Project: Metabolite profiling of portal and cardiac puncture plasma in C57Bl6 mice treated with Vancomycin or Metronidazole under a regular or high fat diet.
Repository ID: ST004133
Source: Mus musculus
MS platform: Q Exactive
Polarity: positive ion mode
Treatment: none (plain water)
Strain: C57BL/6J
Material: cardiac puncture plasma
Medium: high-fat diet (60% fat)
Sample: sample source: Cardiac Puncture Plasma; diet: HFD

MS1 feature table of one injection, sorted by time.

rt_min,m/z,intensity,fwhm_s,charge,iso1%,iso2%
5.54,549.413,2.4e5,3,2,61,-
5.54,724.521,2.5e6,3,1,47,-
5.54,792.546,1.3e6,3,1,48,21
5.54,327.199,2.4e5,7,1,16,-
5.54,387.355,2.2e5,3,1,23,-
5.54,505.024,1.9e5,5,3,59,-
5.55,679.237,1.8e5,5,1,37,-
5.56,782.598,1.5e6,5,1,55,-
5.56,360.336,1.3e6,4,1,23,31
5.56,83.060,6.5e5,8,-,-,-
5.56,388.391,5.2e5,3,1,27,-
5.56,186.075,3.3e5,13,-,-,-
5.56,428.246,2.8e5,9,-,-,-
5.56,85.392,1.8e5,2,-,-,-
5.58,784.607,2.4e5,6,1,30,-
5.58,639.442,2.2e5,7,1,51,-
5.58,780.580,1.2e6,5,1,43,-
5.58,267.153,5.8e5,7,1,12,-
5.58,215.092,1.8e6,77,-,-,-
5.59,750.536,2.6e6,3,1,45,-
5.59,81.017,2.2e6,5,-,-,-
5.59,728.553,7.7e5,3,1,55,-
5.60,740.516,2.4e6,3,1,45,-
5.60,342.370,2.6e5,3,1,21,-
5.60,474.203,2.3e5,4,1,30,-
5.61,726.537,7.8e5,3,1,50,-
5.61,771.561,1.8e5,5,-,-,-
5.62,700.521,6.4e5,3,1,41,-
5.63,745.492,4.7e5,4,1,47,15
5.63,276.068,4.1e5,4,1,13,-
5.63,307.163,3.4e5,3,1,22,-
5.63,332.307,3.3e5,6,-,-,-
5.64,758.598,5.6e5,4,1,47,-
5.64,366.289,6.0e5,4,1,30,32
5.64,82.726,3.1e5,3,-,-,-
5.64,82.725,2.0e5,3,-,-,-
5.65,185.127,3.6e5,4,1,20,-
5.65,173.091,2.5e5,4,-,-,-
5.65,130.158,8.1e5,4,-,-,-
5.65,141.000,4.0e5,34,-,-,-
5.66,760.612,2.0e5,4,1,48,-
5.66,730.568,1.9e6,3,1,48,-
5.66,83.060,6.2e5,5,-,-,-
5.66,581.329,3.2e5,4,-,-,-
5.66,690.475,2.0e5,6,2,71,-
5.67,732.583,7.9e5,3,1,46,12
5.67,348.323,2.5e5,6,1,25,-
5.67,716.516,2.7e6,3,1,44,27
5.68,74.096,2.6e6,12,-,-,-
5.68,677.241,5.7e5,5,1,43,-
5.68,270.313,5.2e5,4,1,19,-
5.68,702.537,3.0e5,4,1,42,-
5.68,571.425,2.7e5,4,2,58,-
5.69,704.553,2.8e5,3,1,43,-
5.71,81.017,2.1e6,3,-,-,-
5.71,340.355,1.7e6,5,1,23,-
5.72,102.127,4.6e5,35,-,-,-
5.72,254.158,3.3e5,12,-,-,-
5.72,661.456,1.7e5,8,-,-,-
5.73,361.271,7.2e5,3,1,23,-
5.73,374.339,4.6e5,5,1,28,-
5.73,262.178,3.4e5,7,1,20,-
5.74,242.283,1.1e6,4,1,18,-
5.74,468.438,5.2e5,3,1,32,6
5.74,621.298,3.1e5,3,1,40,-
5.76,157.060,8.1e5,4,-,-,-
5.76,256.298,2.2e5,5,1,23,-
5.77,417.072,3.0e5,3,1,18,12
5.77,365.241,2.8e5,4,1,20,-
5.78,340.257,4.0e5,4,1,16,-
5.78,342.137,2.4e5,1,-,-,-
5.78,314.339,2.0e5,4,1,23,-
5.78,137.045,1.9e5,2,-,-,-
5.79,440.407,1.1e6,3,1,27,5
5.79,102.127,4.9e5,4,1,8,-
5.79,347.311,4.2e5,5,1,10,-
5.79,312.324,4.2e5,7,1,22,-
5.79,100.111,2.1e5,67,-,-,-
5.80,346.308,1.8e6,4,-,-,-
5.80,112.050,3.8e5,5,-,-,-
5.80,162.075,2.9e5,6,-,-,-
5.80,137.045,2.6e5,2,-,-,-
5.80,286.308,2.0e5,3,1,24,-
5.81,516.191,1.1e6,6,1,30,-
5.81,258.107,3.1e5,4,-,-,-
5.81,342.370,1.0e6,5,1,20,4
5.81,173.091,5.4e5,5,1,9,-
5.81,214.252,2.5e5,5,1,19,-
5.81,337.271,2.1e5,3,1,31,-
5.81,534.375,2.0e5,6,-,-,-
5.81,342.137,1.8e5,2,-,-,-
5.82,228.267,1.8e6,5,1,16,-
5.82,340.391,7.8e5,3,1,25,-
5.83,593.438,3.6e5,4,2,68,-
5.83,259.200,3.4e5,6,-,-,-
5.83,166.071,1.3e6,1,-,-,-
5.84,388.251,1.4e6,5,1,18,-
5.84,372.241,2.7e5,3,1,21,-
5.84,358.225,2.2e5,3,1,28,-
5.85,139.049,1.9e6,2,1,8,-
5.85,166.071,2.0e6,2,1,7,-
5.85,603.289,2.9e5,3,1,33,-
5.86,272.256,1.9e5,4,1,19,-
5.86,621.298,1.8e5,4,1,37,-
5.87,258.277,6.6e5,3,1,17,-
5.87,139.049,2.2e6,2,-,-,-
5.87,144.981,1.1e6,5,-,-,-
5.87,203.052,5.2e5,5,-,-,-
5.87,337.210,3.4e5,3,-,-,-
5.87,188.053,2.3e5,3,-,-,-
5.88,81.017,1.6e6,3,-,-,-
5.88,312.360,8.2e5,3,1,21,-
5.88,300.287,3.4e5,3,-,-,-
5.88,244.077,7.6e5,5,-,-,-
5.88,472.272,5.8e5,8,1,26,5
5.89,318.277,4.1e5,5,1,24,-
5.89,242.283,3.2e5,4,-,-,-
5.89,211.043,1.7e5,5,-,-,-
5.89,200.236,1.8e6,4,1,13,-
5.89,186.221,8.0e5,4,1,12,-
5.89,328.318,2.5e5,3,1,31,-
5.89,169.075,2.0e5,3,-,-,-
5.90,302.303,2.3e5,3,1,18,-
5.90,314.339,1.9e5,7,1,22,-
5.90,246.188,1.9e5,6,-,-,-
5.91,430.386,5.5e5,3,1,28,-
5.91,80.020,2.6e5,10,-,-,-
5.91,173.077,2.1e5,22,-,-,-
5.91,246.093,1.9e5,4,-,-,-
5.92,245.184,1.5e6,6,-,-,-
5.92,348.323,7.3e5,5,1,26,-
5.92,83.060,5.2e5,21,-,-,-
5.92,226.142,2.0e5,6,-,-,-
5.93,323.194,5.1e5,3,-,-,-
5.93,200.091,1.8e5,8,-,-,-
5.94,284.329,8.3e5,3,1,23,-
5.94,216.031,1.4e6,5,1,9,4
5.95,230.246,1.2e6,3,1,15,-
5.95,80.024,6.0e5,2,-,-,-
5.95,615.450,3.3e5,4,2,67,-
5.96,331.037,5.4e5,4,-,-,-
5.96,402.355,4.8e5,3,1,22,-
5.96,369.136,4.3e5,3,1,17,-
5.97,102.127,6.3e5,11,-,-,-
5.97,459.200,2.5e5,3,1,35,-
5.97,278.246,3.8e5,3,1,23,-
5.97,474.253,3.1e5,3,1,23,-
5.98,314.303,2.7e5,3,1,28,-
5.98,172.205,2.4e5,3,1,16,-
5.99,339.204,5.8e5,3,1,22,-
5.99,144.981,1.9e6,13,-,-,-
5.99,460.237,2.1e5,3,1,25,-
6.00,218.047,1.7e6,4,1,8,-
6.00,81.017,1.2e6,1,-,-,-
6.00,509.157,6.8e5,3,1,20,4
6.00,80.024,5.9e5,8,-,-,-
6.00,626.153,3.3e5,4,1,41,47
6.00,150.054,2.3e5,4,-,-,-
6.01,79.023,1.8e5,3,-,-,-
6.02,282.046,1.8e5,3,-,-,-
6.02,320.292,2.1e5,5,-,-,-
6.03,630.164,3.1e5,2,1,30,-
6.03,355.120,2.7e5,3,-,-,-
6.04,465.811,7.4e5,3,1,12,108
6.04,130.152,5.1e5,4,-,-,-
6.04,182.189,3.1e5,4,-,-,-
6.04,463.813,2.8e5,3,-,-,-
6.04,198.184,5.2e5,74,-,-,-
6.04,186.221,5.0e5,3,1,17,-
6.04,195.148,3.6e5,3,-,-,-
6.04,469.807,2.9e5,3,-,-,-
6.05,353.220,1.9e6,3,1,20,4
6.05,773.154,9.7e5,2,1,44,20
6.05,202.215,5.9e5,3,1,13,-
6.05,96.769,4.2e5,3,-,-,-
6.05,139.020,3.8e5,3,-,-,-
6.05,391.072,2.8e5,3,1,18,-
6.05,103.053,2.7e5,2,-,-,-
6.05,391.281,2.4e5,73,-,-,-
6.05,193.099,1.7e5,2,-,-,-
6.06,409.063,1.3e6,3,1,18,8
6.06,306.240,2.3e5,3,-,-,-
6.06,171.148,5.5e5,70,-,-,-
6.06,295.285,5.3e5,3,-,-,-
6.06,425.037,4.6e5,3,-,-,-
6.07,302.212,1.7e6,2,1,18,7
6.07,579.212,1.9e5,3,-,-,-
6.07,686.464,1.7e5,3,-,-,-
6.07,157.169,2.8e5,3,-,-,-
6.08,231.115,7.8e5,58,1,13,-
6.08,163.132,6.7e5,70,-,-,-
6.08,143.154,2.4e5,33,-,-,-
6.09,102.127,8.5e5,8,-,-,-
6.09,319.220,3.4e5,7,1,16,-
6.09,228.267,1.4e6,3,1,15,-
6.09,637.463,2.3e5,4,2,88,-
6.10,135.101,2.3e5,67,-,-,-
6.10,145.169,1.8e5,36,-,-,-
6.10,250.078,1.3e6,5,1,9,-
6.10,300.197,1.1e6,4,1,21,6
6.10,202.052,5.9e5,4,1,8,-
6.10,171.185,2.9e5,35,-,-,-
6.10,139.122,2.6e5,32,-,-,-
6.11,432.277,1.2e6,5,-,-,-
6.11,430.227,9.3e5,4,1,24,5
6.11,173.106,8.8e5,1,-,-,-
6.11,87.055,2.5e5,27,-,-,-
6.12,433.281,2.4e5,5,1,18,-
6.12,628.324,5.4e5,4,1,39,8
6.13,228.096,1.4e6,4,1,10,-
6.13,300.287,4.4e5,3,1,16,-
6.13,274.089,3.1e5,3,1,18,-
6.13,124.086,4.8e5,28,1,7,-
6.13,136.075,3.1e5,4,-,-,-
6.13,477.167,2.6e5,4,1,23,-
6.13,517.302,2.6e5,6,-,-,-
6.14,173.106,1.7e6,3,1,13,-
6.14,206.080,4.1e5,4,-,-,-
6.14,245.088,3.8e5,4,-,-,-
6.15,159.968,2.0e5,7,-,-,-
6.15,292.225,2.4e5,3,-,-,-
6.15,521.254,1.7e5,4,1,26,-
6.15,101.070,4.7e5,17,-,-,-
6.15,173.077,3.2e5,5,1,9,-
6.15,75.099,2.6e5,24,-,-,-
6.16,102.127,9.2e5,5,-,-,-
6.16,146.979,1.4e6,8,1,5,-
6.16,516.299,9.9e5,6,-,-,-
6.17,124.075,4.9e5,3,1,10,-
6.17,360.147,1.9e5,4,-,-,-
6.17,659.476,1.7e5,2,-,-,-
6.18,366.106,2.3e5,3,-,-,-
6.18,286.153,1.7e5,2,-,-,-
6.18,274.181,5.5e5,3,1,16,-
6.18,127.072,2.5e5,3,-,-,-
6.18,604.349,2.0e5,3,-,-,-
6.19,86.060,4.6e5,3,-,-,-
6.19,150.057,2.3e6,4,-,-,-
6.19,365.102,2.0e6,3,-,-,-
6.19,232.062,2.0e6,3,-,-,-
6.19,189.122,9.2e5,3,-,-,-
6.19,255.078,6.2e5,2,-,-,-
6.19,354.135,6.0e5,2,-,-,-
6.19,144.981,2.1e6,8,-,-,-
6.19,343.121,2.0e6,3,1,10,-
6.19,91.053,2.2e5,1,-,-,-
6.20,182.984,1.9e6,16,-,-,-
6.20,474.202,1.0e6,2,-,-,-
6.20,184.985,4.2e5,1,-,-,-
6.21,369.381,1.1e6,2,-,-,-
6.21,208.049,5.6e5,1,-,-,-
6.21,91.053,1.1e6,2,-,-,-
6.21,247.079,9.5e5,2,-,-,-
6.21,141.958,8.8e5,13,-,-,-
6.22,105.064,1.7e6,3,-,-,-
6.22,144.080,1.4e6,3,-,-,-
6.22,78.045,1.2e6,3,-,-,-
6.23,230.043,2.2e6,3,-,-,-
6.23,640.618,1.7e6,4,-,-,-
6.23,533.552,7.4e5,2,-,-,-
6.24,227.058,2.0e6,3,-,-,-
6.24,123.060,1.8e6,2,-,-,-
6.24,77.037,1.8e6,2,-,-,-
6.25,107.048,8.1e5,4,-,-,-
6.25,160.212,7.0e5,4,-,-,-
6.25,160.093,5.6e5,4,-,-,-
6.25,118.064,2.2e6,3,-,-,-
6.25,78.045,2.2e6,2,-,-,-
6.26,160.152,1.5e6,1,-,-,-
6.26,408.492,8.9e5,2,-,-,-
6.26,246.071,8.6e5,3,-,-,-
6.26,230.083,2.7e6,3,-,-,-
6.28,580.091,1.3e6,3,-,-,-
6.28,581.085,1.1e6,1,-,-,-
6.28,127.021,2.8e6,4,-,-,-
6.28,503.058,1.3e6,2,-,-,-
6.28,127.018,1.3e6,4,-,-,-
6.28,354.135,8.1e5,3,-,-,-
6.28,232.168,6.8e5,2,-,-,-
6.29,146.980,7.2e5,8,-,-,-
6.29,143.048,1.6e6,2,-,-,-
6.29,144.981,1.2e6,8,-,-,-
6.29,773.070,1.1e6,3,-,-,-
6.29,751.087,9.1e5,2,-,-,-
6.29,130.158,8.9e5,3,-,-,-
6.29,333.124,6.8e5,3,-,-,-
6.29,309.179,6.2e5,3,-,-,-
6.29,466.326,4.6e5,2,-,-,-
6.30,398.030,1.7e6,4,-,-,-
6.30,378.044,6.7e5,2,-,-,-
6.30,343.121,3.4e5,2,-,-,-
6.30,160.154,3.0e5,1,-,-,-
6.30,96.371,2.8e5,1,-,-,-
6.30,518.089,2.3e5,2,-,-,-
6.31,252.033,4.1e5,3,-,-,-
6.31,327.144,3.3e5,1,-,-,-
6.31,523.045,1.4e6,3,1,15,13
6.31,81.017,8.5e5,17,-,-,-
6.31,319.109,5.8e5,4,-,-,-
6.31,83.060,4.6e5,8,-,-,-
6.31,220.966,3.2e5,3,-,-,-
6.31,139.122,3.0e5,11,-,-,-
6.31,129.020,2.9e5,3,-,-,-
6.31,429.967,2.8e5,1,-,-,-
6.32,467.295,2.9e5,4,-,-,-
6.32,151.096,5.2e5,17,-,-,-
6.32,122.096,3.4e5,12,-,-,-
6.32,114.091,3.2e5,2,-,-,-
6.32,171.079,2.2e5,2,-,-,-
6.32,130.158,7.9e5,7,1,8,-
6.32,286.272,6.1e5,3,1,11,-
6.32,239.147,3.9e5,17,-,-,-
6.32,341.081,2.3e5,3,-,-,-
6.32,167.081,1.8e5,2,-,-,-
6.33,198.184,5.4e5,20,-,-,-
6.33,75.099,3.2e5,6,-,-,-
6.33,453.340,3.6e5,3,-,-,-
6.33,199.041,2.8e5,3,-,-,-
6.33,204.062,2.6e5,3,-,-,-
6.33,300.199,2.5e5,12,-,-,-
6.33,145.169,2.4e5,7,-,-,-
6.33,162.075,2.0e5,3,-,-,-
6.34,195.122,1.1e6,18,-,-,-
6.34,257.094,4.5e5,3,-,-,-
6.34,240.179,2.3e5,3,-,-,-
6.34,146.153,1.8e5,3,-,-,-
6.34,169.985,8.7e5,3,-,-,-
6.34,189.029,1.8e5,3,-,-,-
6.34,187.125,1.8e5,4,-,-,-
6.35,476.304,1.1e6,4,-,-,-
6.35,173.164,5.6e5,3,-,-,-
6.35,141.065,5.0e5,3,-,-,-
6.35,457.310,4.0e5,3,1,34,-
6.35,87.055,1.8e5,5,-,-,-
6.35,184.985,1.7e5,2,-,-,-
6.35,196.153,1.7e5,3,-,-,-
6.35,182.984,8.6e5,5,-,-,-
6.35,132.101,4.4e5,4,-,-,-
6.35,141.958,3.9e5,5,-,-,-
6.35,605.919,3.0e5,3,2,66,-
6.35,166.085,1.9e5,3,-,-,-
6.35,142.158,1.8e5,3,-,-,-
6.36,423.268,1.4e6,3,1,21,-
6.36,102.127,1.2e6,5,-,-,-
6.36,438.295,5.0e5,2,1,21,-
6.36,143.154,2.6e5,10,-,-,-
6.36,349.047,2.2e5,2,-,-,-
6.36,111.091,1.7e5,5,-,-,-
6.36,327.065,2.6e6,3,1,13,-
6.37,477.307,2.5e5,4,-,-,-
6.37,365.103,1.9e5,4,-,-,-
6.37,548.272,2.5e5,3,1,33,-
6.37,349.119,2.4e5,3,-,-,-
6.38,160.075,1.2e6,3,-,-,-
6.38,121.064,7.7e5,1,-,-,-
6.38,177.101,6.6e5,3,-,-,-
6.38,455.331,2.5e5,3,1,33,-
6.38,528.296,2.1e5,2,-,-,-
6.38,221.090,2.1e5,3,-,-,-
6.39,104.061,7.3e5,3,1,6,-
6.39,175.086,2.3e5,3,-,-,-
6.39,281.111,8.4e5,3,1,14,-
6.39,140.999,3.3e5,9,-,-,-
6.39,121.087,2.5e5,2,-,-,-
6.39,337.271,1.9e5,3,1,25,-
6.40,427.074,1.9e5,3,-,-,-
6.40,220.062,1.9e5,3,-,-,-
6.40,406.095,1.8e5,3,-,-,-
6.40,121.064,1.1e6,2,1,10,-
6.40,560.324,1.2e6,6,1,31,-
6.40,565.279,5.2e5,4,1,26,-
6.40,524.272,4.9e5,3,1,29,-
6.40,217.103,2.9e5,7,-,-,-
6.40,447.060,2.1e5,3,-,-,-
6.41,425.078,1.8e6,4,1,22,-
6.41,138.091,7.4e5,4,-,-,-
6.41,104.061,7.4e5,3,-,-,-
6.41,504.304,6.7e5,4,1,40,-
6.41,626.122,6.0e5,4,1,33,11
6.41,103.053,2.2e5,4,-,-,-
6.41,496.373,1.9e5,3,-,-,-
6.41,102.127,1.2e6,3,-,-,-
6.41,121.087,3.1e5,2,-,-,-
6.41,167.015,2.9e5,4,-,-,-
6.42,258.190,3.0e5,3,-,-,-
6.42,128.081,2.8e5,4,-,-,-
6.42,173.077,2.7e5,8,-,-,-
6.42,453.341,2.5e5,3,-,-,-
6.42,316.209,1.8e5,4,-,-,-
6.42,703.500,1.7e5,4,-,-,-
6.43,246.015,9.5e5,6,1,6,-
6.43,193.096,4.3e5,3,-,-,-
6.43,308.192,3.0e5,3,-,-,-
6.43,244.225,2.8e5,3,-,-,-
6.43,205.096,2.8e5,3,-,-,-
6.44,124.086,4.8e5,17,-,-,-
6.44,272.231,3.9e5,3,-,-,-
6.44,140.999,2.8e5,2,-,-,-
6.44,126.054,1.7e5,3,-,-,-
6.44,264.050,9.6e5,3,1,12,9
